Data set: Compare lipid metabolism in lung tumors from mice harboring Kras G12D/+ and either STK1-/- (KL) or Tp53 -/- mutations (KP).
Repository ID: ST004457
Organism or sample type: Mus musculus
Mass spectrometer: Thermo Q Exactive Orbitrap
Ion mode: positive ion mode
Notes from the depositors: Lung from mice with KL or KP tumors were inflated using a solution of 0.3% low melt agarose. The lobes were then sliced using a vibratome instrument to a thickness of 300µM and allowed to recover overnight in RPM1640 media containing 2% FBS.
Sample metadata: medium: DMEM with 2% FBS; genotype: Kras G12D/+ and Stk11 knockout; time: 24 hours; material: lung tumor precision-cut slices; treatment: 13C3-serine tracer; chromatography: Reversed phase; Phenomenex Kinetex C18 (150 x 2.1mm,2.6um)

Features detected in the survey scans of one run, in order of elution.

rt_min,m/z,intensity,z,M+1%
10.13,693.469,1.2e6,1,41
10.13,760.512,5.9e5,1,56
10.15,694.501,2.1e6,1,39
10.15,826.595,7.1e5,1,54
10.17,850.697,9.2e5,-,-
10.17,776.231,6.5e5,1,66
10.18,774.563,7.0e6,1,44
10.19,899.709,1.2e6,-,-
10.19,815.483,7.7e5,1,51
10.19,844.546,6.2e5,1,53
10.19,571.396,5.9e5,1,37
10.19,822.563,5.7e6,1,49
10.19,794.530,1.6e6,1,46
10.19,775.490,1.4e6,1,46
10.19,973.725,8.0e5,-,-
10.19,793.501,7.9e5,1,42
10.19,566.441,7.4e5,1,37
10.20,811.531,6.4e5,1,61
10.22,606.449,5.6e6,1,34
10.23,545.456,3.2e6,1,35
10.23,816.575,3.0e6,1,45
10.23,734.496,1.3e6,1,43
10.23,717.469,8.2e5,1,42
10.23,739.451,7.5e5,1,36
10.24,814.558,5.8e6,1,45
10.24,722.532,1.9e6,1,43
10.24,842.529,6.0e5,1,41
10.26,698.474,8.8e5,1,54
10.27,780.552,1.1e6,1,38
10.27,730.501,5.9e5,-,-
10.28,595.433,1.0e6,-,-
10.28,767.484,6.9e5,-,-
10.29,595.471,1.5e6,1,38
10.29,573.450,9.5e5,-,-
10.31,784.511,1.3e6,1,43
10.31,555.440,8.0e5,1,45
10.32,736.511,7.2e6,1,38
10.32,719.485,4.1e6,1,46
10.32,741.467,1.7e6,1,42
10.32,841.641,8.5e5,1,65
